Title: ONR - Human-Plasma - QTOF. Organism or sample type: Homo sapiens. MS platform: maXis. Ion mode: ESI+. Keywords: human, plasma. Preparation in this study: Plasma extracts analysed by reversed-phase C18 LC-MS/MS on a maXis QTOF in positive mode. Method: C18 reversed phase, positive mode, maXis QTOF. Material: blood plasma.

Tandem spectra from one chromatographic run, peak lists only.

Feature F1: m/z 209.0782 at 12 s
84.959 100
102.970 3
114.916 4
132.928 9
140.916 10
143.995 4
158.926 18
170.928 3
176.937 8
204.932 3

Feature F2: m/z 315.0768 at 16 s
132.064 2
138.051 1
154.010 3
160.059 1
182.041 19
183.043 1
239.061 3
257.072 17
258.074 1
315.077 100

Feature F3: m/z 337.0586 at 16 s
132.002 62
146.018 40
175.044 25
178.007 24
203.074 36
204.022 71
233.048 22
261.045 15
279.054 71
337.058 100

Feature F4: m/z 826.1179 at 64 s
146.060 3
175.033 3
188.070 21
189.075 7
205.097 17
206.098 3
249.063 8
622.029 100
623.032 16
747.003 3

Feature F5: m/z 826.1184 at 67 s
175.034 8
188.070 24
189.072 6
205.099 11
249.063 12
622.029 100
623.034 18
747.033 5

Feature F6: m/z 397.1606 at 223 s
361.181 9
362.186 2
397.160 100

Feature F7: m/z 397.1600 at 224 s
234.149 2
361.187 4
362.185 4
397.160 100

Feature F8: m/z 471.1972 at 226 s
108.046 1
140.052 1
156.014 1
156.075 2
254.101 1
435.222 11
436.220 1
471.197 100

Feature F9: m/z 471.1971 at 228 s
108.043 4
140.071 4
156.076 9
311.078 7
353.091 4
414.225 4
435.212 9
436.225 6
471.197 100

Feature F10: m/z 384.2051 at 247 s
233.069 5
381.696 7
384.204 100

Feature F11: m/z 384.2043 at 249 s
140.069 16
382.243 14
384.206 100

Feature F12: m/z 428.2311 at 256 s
89.060 6
90.978 5
129.052 3
177.115 4
425.219 4
425.723 9
428.232 100

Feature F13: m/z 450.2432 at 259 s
287.078 3
447.234 7
447.737 6
450.244 100

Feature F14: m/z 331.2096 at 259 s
227.085 4
227.120 10
238.087 6
240.095 3
255.113 29
256.113 4
266.085 5
283.109 4
329.190 6
331.208 100

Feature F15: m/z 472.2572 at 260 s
89.059 2
240.112 2
290.214 4
308.221 2
469.251 5
472.257 100

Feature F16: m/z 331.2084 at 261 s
227.118 5
255.115 18
329.194 10
331.209 100

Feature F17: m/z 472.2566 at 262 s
469.244 8
470.202 5
472.257 100

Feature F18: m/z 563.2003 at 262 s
389.231 12
527.228 16
528.225 5
529.223 3
563.198 100

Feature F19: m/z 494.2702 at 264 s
133.086 2
318.208 1
332.221 4
455.192 2
491.162 13
491.257 3
491.767 2
492.161 4
492.297 5
494.270 100

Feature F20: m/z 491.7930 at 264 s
133.085 3
332.230 2
333.058 3
349.028 2
453.147 2
453.191 9
455.187 3
478.280 3
489.162 100
490.165 17

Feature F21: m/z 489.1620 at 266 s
89.059 3
103.041 5
259.124 3
333.064 3
355.046 5
408.065 3
417.217 3
453.182 12
455.179 3
489.163 100

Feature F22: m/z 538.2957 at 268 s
89.059 1
133.085 1
144.076 1
177.115 1
221.135 1
535.296 1
535.792 1
536.286 1
538.295 100

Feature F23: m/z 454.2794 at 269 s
99.989 4
262.222 3
272.198 4
290.214 44
291.215 10
308.223 9
436.224 2
436.275 4
437.277 4
454.281 100

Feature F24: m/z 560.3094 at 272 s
199.019 2
263.059 2
334.870 2
387.215 6
558.302 2
560.310 100

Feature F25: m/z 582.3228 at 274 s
89.059 2
133.084 3
144.075 1
177.111 3
412.900 2
579.298 2
580.316 2
582.321 100

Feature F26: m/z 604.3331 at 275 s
80.948 2
144.076 1
601.328 5
601.827 2
604.335 100

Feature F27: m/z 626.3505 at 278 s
394.971 3
476.996 5
478.994 6
540.012 4
541.010 11
559.018 4
622.029 5
623.034 100
624.032 22
626.351 38

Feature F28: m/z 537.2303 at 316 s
113.964 7
154.929 5
158.904 5
359.255 100
360.262 16
361.261 5
374.276 5
473.198 8
534.342 8
535.293 15

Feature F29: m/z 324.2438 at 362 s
84.959 4
98.986 5
175.122 10
280.183 28
281.180 6
294.192 4
324.243 100

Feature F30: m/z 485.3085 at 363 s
482.285 8
483.297 14
485.308 100

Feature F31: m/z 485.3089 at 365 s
483.294 12
485.308 100

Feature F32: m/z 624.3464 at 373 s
255.212 30
256.215 7
273.221 7
393.970 3
449.253 4
475.994 3
477.989 5
540.006 13
558.017 4
622.028 100

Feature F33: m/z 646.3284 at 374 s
179.067 3
199.021 2
451.283 13
452.289 4
469.294 100
470.296 37
471.301 5
511.305 6
646.327 11

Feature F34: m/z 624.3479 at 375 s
255.211 13
256.215 3
273.221 3
393.968 3
455.987 3
475.994 3
477.990 6
540.006 12
558.018 4
622.029 100

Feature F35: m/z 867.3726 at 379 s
437.196 4
438.200 3
453.167 100
454.171 31
455.169 11

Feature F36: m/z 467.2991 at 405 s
377.188 4
465.282 25
467.298 100

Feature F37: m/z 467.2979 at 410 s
181.082 3
465.283 34
467.299 100

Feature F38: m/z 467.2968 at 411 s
171.116 3
465.226 3
465.283 31
467.297 100

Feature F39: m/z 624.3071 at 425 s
393.971 3
455.986 2
475.992 2
477.990 4
540.006 12
558.018 3
622.028 100

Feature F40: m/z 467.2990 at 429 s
311.190 4
429.333 3
465.282 6
467.299 100

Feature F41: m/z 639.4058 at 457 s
181.085 3
339.221 6
345.241 4
375.237 6
639.409 100

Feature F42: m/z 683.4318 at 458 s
315.191 7
385.179 15
681.388 5
683.435 100

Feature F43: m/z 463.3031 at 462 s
127.034 6
165.092 13
337.156 6
343.221 7
344.225 6
345.236 17
415.181 5
433.197 8
463.303 100

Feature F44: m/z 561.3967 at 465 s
109.101 5
111.080 4
282.280 5
337.204 5
561.397 100

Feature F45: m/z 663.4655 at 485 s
343.228 9
345.238 6
405.178 4
663.464 100

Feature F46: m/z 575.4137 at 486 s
317.200 2
343.224 2
573.395 2
575.414 100

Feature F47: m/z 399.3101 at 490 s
283.266 5
311.298 12
343.224 5
399.309 100

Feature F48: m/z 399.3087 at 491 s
311.296 9
343.226 11
399.308 100

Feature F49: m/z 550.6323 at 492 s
343.219 6
454.126 4
509.280 22
510.278 9
550.630 100

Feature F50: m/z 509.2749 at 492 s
339.249 12
340.251 4
453.216 10
507.364 14
509.279 100

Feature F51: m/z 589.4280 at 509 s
82.945 5
140.905 3
519.269 8
587.548 45
589.429 100

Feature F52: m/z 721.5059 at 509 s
519.257 2
721.506 100

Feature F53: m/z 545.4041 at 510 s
545.402 100

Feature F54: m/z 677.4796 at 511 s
226.950 2
674.351 2
677.480 100

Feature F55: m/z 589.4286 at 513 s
80.945 1
343.221 1
345.236 2
519.262 1
587.469 1
587.549 14
589.429 100

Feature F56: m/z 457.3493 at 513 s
297.213 3
343.224 19
344.230 4
345.237 4
457.351 100

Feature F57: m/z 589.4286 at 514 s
343.222 1
345.240 3
519.266 1
587.549 15
589.429 100

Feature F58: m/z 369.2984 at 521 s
139.071 6
283.263 6
369.298 100

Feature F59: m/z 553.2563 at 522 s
298.347 2
419.187 3
550.629 100
551.362 2
551.632 52
553.256 78

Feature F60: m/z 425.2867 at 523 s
311.297 5
425.287 100

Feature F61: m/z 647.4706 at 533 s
301.214 9
349.193 10
393.181 5
535.320 5
645.337 7
647.475 100

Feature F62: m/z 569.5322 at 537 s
117.074 11
282.284 8
283.282 10
313.296 8
317.251 11
331.304 12
535.340 12
551.521 13
566.619 10
569.531 100

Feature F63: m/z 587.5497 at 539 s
585.356 2
587.550 100

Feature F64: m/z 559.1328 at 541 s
559.131 100
559.411 16
559.510 5

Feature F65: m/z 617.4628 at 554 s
331.954 9
393.973 19
413.978 10
415.974 10
455.994 8
475.995 24
477.987 28
540.006 63
558.019 33
617.461 100

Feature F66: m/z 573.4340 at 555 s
181.087 3
184.888 5
242.854 3
254.828 3
571.408 3
573.434 100

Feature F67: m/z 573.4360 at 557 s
184.889 3
185.892 3
571.376 4
573.435 100

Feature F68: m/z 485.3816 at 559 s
184.887 7
209.077 5
485.381 100

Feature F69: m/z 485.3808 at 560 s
184.888 11
209.077 8
482.361 5
485.382 100

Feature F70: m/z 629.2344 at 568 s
184.889 3
331.104 100
332.108 15
333.106 3
343.104 31
344.106 10
629.235 3

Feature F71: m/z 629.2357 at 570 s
123.040 2
299.112 3
331.104 100
332.107 21
333.111 3
343.104 37
344.107 6
345.112 2
627.264 2
627.408 4

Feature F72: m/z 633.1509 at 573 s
181.084 4
225.042 4
300.063 3
329.169 3
329.248 4
355.069 5
358.067 4
631.304 3
631.452 4
633.151 100

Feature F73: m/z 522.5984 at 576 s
184.890 3
522.598 100

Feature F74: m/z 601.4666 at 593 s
184.891 4
284.818 5
601.465 100

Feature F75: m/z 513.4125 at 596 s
80.948 11
162.905 4
184.887 7
209.080 6
511.295 8
513.413 100

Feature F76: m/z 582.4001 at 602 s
123.040 9
184.891 14
284.813 6
299.139 30
579.667 13
580.594 7
580.675 7
582.401 100

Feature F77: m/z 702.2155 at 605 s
223.065 60
281.054 29
285.012 26
299.062 31
341.016 24
355.070 100
356.068 40
359.029 26
371.100 33
429.085 27

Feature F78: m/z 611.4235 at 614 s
183.104 7
184.889 9
221.090 7
249.150 6
253.105 5
283.270 7
284.817 8
381.183 6
611.423 100

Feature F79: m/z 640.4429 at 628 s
80.949 7
184.888 8
206.895 6
223.091 6
283.262 15
284.811 13
311.297 13
637.389 7
638.609 7
640.444 100

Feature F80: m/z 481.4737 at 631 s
138.907 7
184.890 14
225.234 8
226.218 100
227.219 17
254.249 12
281.293 8
282.280 82
283.284 17
299.308 21

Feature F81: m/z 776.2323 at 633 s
223.066 42
281.051 22
285.013 23
299.061 33
341.018 18
355.069 100
356.072 42
359.029 32
371.101 34
429.092 26

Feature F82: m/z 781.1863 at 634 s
167.054 3
300.063 4
342.777 3
355.068 4
356.072 7
357.067 9
361.025 3
371.103 3
373.103 3
781.186 100

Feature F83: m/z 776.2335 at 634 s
223.063 19
281.052 28
285.010 22
299.065 54
355.071 100
356.074 55
357.068 32
359.029 32
371.098 21
429.089 19

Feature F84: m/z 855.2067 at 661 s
299.065 7
300.059 7
355.070 24
356.071 19
357.068 16
359.032 13
373.107 8
429.089 7
431.089 7
855.208 100

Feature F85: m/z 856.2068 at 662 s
190.907 12
297.086 4
299.060 8
352.144 5
355.072 10
356.069 17
357.067 7
359.079 5
369.185 5
856.208 100

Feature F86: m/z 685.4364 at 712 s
685.436 100

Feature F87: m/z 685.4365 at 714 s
685.436 100

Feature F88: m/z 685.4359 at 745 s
107.966 6
123.042 5
137.056 6
175.035 5
179.072 5
197.079 6
213.011 4
226.948 5
683.438 8
685.433 100

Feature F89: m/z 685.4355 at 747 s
123.042 8
132.989 5
175.033 5
179.068 4
197.079 7
205.044 5
395.199 4
683.443 7
683.633 5
685.435 100

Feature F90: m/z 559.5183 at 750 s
80.948 5
90.976 5
123.040 4
132.985 5
158.965 4
181.080 4
216.925 5
226.951 4
557.495 4
559.517 100

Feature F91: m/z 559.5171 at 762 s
90.977 7
123.043 4
132.987 4
137.057 7
158.962 10
197.080 5
211.091 5
216.925 4
557.443 8
559.516 100

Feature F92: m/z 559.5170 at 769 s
90.976 14
107.969 6
123.040 9
158.962 17
216.920 6
226.953 7
237.113 7
251.128 5
295.118 5
559.516 100

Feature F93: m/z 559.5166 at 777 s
90.976 7
107.968 9
132.989 7
137.056 7
158.963 7
181.082 6
217.102 6
237.107 9
311.147 8
559.517 100

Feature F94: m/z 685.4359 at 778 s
90.976 10
123.041 7
181.081 7
216.922 9
226.953 8
295.151 7
381.187 7
683.356 7
683.435 11
685.437 100

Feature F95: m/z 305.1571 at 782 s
303.144 13
305.158 100
